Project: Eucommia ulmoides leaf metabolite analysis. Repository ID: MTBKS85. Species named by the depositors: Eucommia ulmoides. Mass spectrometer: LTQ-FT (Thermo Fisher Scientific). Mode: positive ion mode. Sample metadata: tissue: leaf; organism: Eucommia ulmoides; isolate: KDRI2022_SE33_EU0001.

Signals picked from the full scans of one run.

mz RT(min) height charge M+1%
623.124 27.31 1.4e4 - -
556.239 27.41 2.0e4 - -
748.303 27.45 6.0e4 1 40
806.273 27.45 3.1e4 - -
789.247 27.45 3.0e4 1 47
379.039 27.45 2.2e4 - -
811.228 27.45 2.2e4 1 40
331.103 27.45 2.1e4 - -
753.221 27.45 1.5e4 - -
385.115 27.45 1.5e4 - -
380.032 27.47 5.5e4 1 18
758.209 27.47 3.6e4 1 48
415.150 27.47 2.5e4 1 28
1443.340 27.47 2.5e4 1 84
408.259 27.47 1.9e4 - -
713.266 27.47 1.6e4 - -
383.098 27.47 1.4e4 - -
235.181 27.50 7.1e4 1 15
385.147 27.50 1.9e4 - -
493.182 27.50 1.5e4 - -
763.165 27.53 1.7e4 1 59
741.169 27.53 1.5e4 - -
363.165 27.53 1.5e4 - -
1029.246 27.59 5.8e4 1 60
380.032 27.59 4.9e4 - -
309.998 27.59 4.5e4 - -
627.156 27.59 3.5e4 1 24
741.146 27.59 1.8e4 - -
397.207 27.59 1.8e4 - -
717.276 27.59 1.6e4 - -
311.995 27.59 1.5e4 - -
385.147 27.59 1.4e4 - -
431.095 27.59 1.3e4 - -
765.186 27.62 5.2e4 - -
743.167 27.62 4.6e4 1 27
757.269 27.62 2.3e4 - -
379.039 27.62 2.2e4 1 20
361.089 27.80 1.8e4 - -
363.165 27.83 1.4e4 - -
556.239 27.89 7.0e4 1 33
